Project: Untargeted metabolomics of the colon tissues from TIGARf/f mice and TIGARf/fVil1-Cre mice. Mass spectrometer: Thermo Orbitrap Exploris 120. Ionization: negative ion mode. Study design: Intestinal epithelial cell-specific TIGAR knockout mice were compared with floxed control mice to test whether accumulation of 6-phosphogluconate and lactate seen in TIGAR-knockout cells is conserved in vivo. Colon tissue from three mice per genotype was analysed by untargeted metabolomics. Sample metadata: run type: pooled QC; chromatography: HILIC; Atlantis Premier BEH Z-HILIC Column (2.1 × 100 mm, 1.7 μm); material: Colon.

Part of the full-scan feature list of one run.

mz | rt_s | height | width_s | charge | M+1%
117.0558 | 128 | 1.4e6 | 4 | - | -
351.1320 | 128 | 8.7e5 | 9 | 1 | 22
131.0907 | 128 | 2.0e6 | 2 | - | -
190.0510 | 128 | 1.3e6 | 4 | - | -
168.9893 | 128 | 1.3e6 | 2 | - | -
317.1483 | 128 | 1.1e6 | 5 | - | -
142.9986 | 128 | 8.6e5 | 5 | - | -
255.1602 | 129 | 6.4e5 | 10 | 1 | 15
163.0612 | 129 | 1.4e6 | 2 | - | -
146.0612 | 129 | 6.5e5 | 11 | - | -
122.9758 | 130 | 1.2e6 | 3 | - | -
111.0200 | 130 | 6.4e5 | 4 | - | -
190.0510 | 130 | 1.4e6 | 3 | 1 | 11
168.9894 | 130 | 1.2e6 | 3 | - | -
127.0401 | 130 | 5.9e5 | 2 | - | -
226.9964 | 131 | 5.4e5 | 19 | - | -
89.0244 | 131 | 2.7e6 | 5 | - | -
212.0904 | 131 | 1.9e6 | 5 | - | -
142.9986 | 131 | 8.6e5 | 2 | - | -
173.0091 | 131 | 8.5e5 | 1 | - | -
208.0649 | 131 | 7.9e5 | 8 | - | -
153.0306 | 131 | 7.5e5 | 5 | - | -
88.0404 | 131 | 6.4e5 | 10 | - | -
166.0179 | 131 | 5.0e5 | 1 | - | -
142.9986 | 132 | 8.1e5 | 1 | - | -
155.0462 | 132 | 5.5e5 | 2 | - | -
129.0194 | 132 | 5.3e5 | 7 | - | -
212.0904 | 132 | 2.2e6 | 1 | - | -
173.0091 | 132 | 9.2e5 | 1 | - | -
73.0295 | 133 | 3.1e6 | 9 | 1 | 4
168.9893 | 133 | 1.3e6 | 2 | - | -
89.0244 | 133 | 2.9e6 | 2 | - | -
173.0092 | 133 | 1.1e6 | 2 | - | -
225.0075 | 133 | 9.1e5 | 6 | - | -
127.0401 | 133 | 8.0e5 | 2 | - | -
101.0244 | 133 | 7.6e5 | 3 | - | -
166.0179 | 133 | 7.2e5 | 1 | - | -
129.0194 | 133 | 5.5e5 | 2 | - | -
73.0295 | 133 | 2.8e6 | 3 | - | -
85.0295 | 133 | 7.3e5 | 2 | - | -
155.0462 | 133 | 6.9e5 | 1 | - | -
274.0116 | 133 | 4.4e5 | 8 | - | -
272.0990 | 133 | 4.2e5 | 10 | - | -
146.9660 | 134 | 2.0e6 | 4 | - | -
212.0904 | 134 | 2.6e6 | 4 | - | -
132.0125 | 134 | 4.0e6 | 1 | - | -
283.1639 | 134 | 1.7e6 | 8 | 1 | 14
71.0139 | 134 | 1.7e6 | 8 | - | -
103.0401 | 134 | 1.2e6 | 4 | - | -
153.0306 | 134 | 1.0e6 | 3 | - | -
111.0200 | 134 | 6.8e5 | 5 | - | -
328.0399 | 134 | 4.1e5 | 9 | - | -
161.0092 | 135 | 7.0e5 | 6 | - | -
163.0612 | 135 | 3.5e6 | 5 | 1 | 7
101.0244 | 135 | 1.2e6 | 6 | - | -
294.1559 | 135 | 4.8e5 | 7 | 1 | 16
243.0622 | 135 | 4.1e6 | 9 | - | -
164.0717 | 135 | 2.2e6 | 4 | - | -
122.9758 | 135 | 1.5e6 | 9 | - | -
173.0091 | 135 | 1.3e6 | 4 | - | -
168.9893 | 135 | 1.3e6 | 15 | - | -
167.0212 | 135 | 6.2e5 | 1 | - | -
168.0137 | 135 | 6.0e5 | 1 | - | -
115.0149 | 135 | 4.3e5 | 4 | - | -
194.0492 | 136 | 1.4e6 | 2 | - | -
181.0506 | 136 | 1.3e6 | 5 | - | -
122.0248 | 136 | 4.7e5 | 2 | - | -
223.0823 | 136 | 1.6e6 | 8 | 1 | 9
88.0404 | 136 | 6.7e5 | 4 | - | -
142.9986 | 137 | 1.8e6 | 6 | - | -
190.0179 | 137 | 1.3e6 | 4 | - | -
112.0404 | 137 | 1.0e6 | 5 | - | -
127.0401 | 137 | 9.6e5 | 4 | 1 | 9
147.0299 | 137 | 5.1e5 | 3 | - | -
274.9956 | 137 | 4.9e5 | 3 | - | -
89.0244 | 137 | 3.4e6 | 12 | - | -
71.0139 | 137 | 1.9e6 | 2 | - | -
194.0492 | 137 | 1.5e6 | 2 | - | -
73.0295 | 137 | 1.5e6 | 4 | - | -
250.9956 | 137 | 1.2e6 | 3 | 1 | 7
79.9573 | 137 | 1.1e6 | 4 | - | -
127.0401 | 137 | 9.2e5 | 4 | 1 | 9
85.0295 | 137 | 8.0e5 | 5 | - | -
145.0506 | 137 | 4.5e5 | 3 | - | -
168.0137 | 138 | 3.8e6 | 4 | - | -
189.0339 | 138 | 9.1e5 | 6 | - | -
88.0404 | 138 | 6.4e5 | 3 | - | -
203.0865 | 138 | 5.6e5 | 13 | - | -
216.9900 | 138 | 1.4e6 | 4 | 1 | 7
141.0170 | 138 | 1.8e6 | 6 | - | -
122.9760 | 138 | 1.1e6 | 2 | - | -
167.0174 | 138 | 6.8e5 | 4 | - | -
124.0074 | 138 | 6.4e5 | 4 | - | -
106.9809 | 138 | 8.4e5 | 4 | - | -
243.1602 | 138 | 7.1e5 | 4 | 1 | 18
334.1192 | 139 | 3.9e6 | 4 | 1 | 17
216.9901 | 139 | 1.9e6 | 2 | 1 | 6
194.0492 | 139 | 1.5e6 | 1 | - | -
71.0139 | 139 | 1.4e6 | 1 | 1 | 5
147.0299 | 139 | 1.0e6 | 3 | 1 | 5
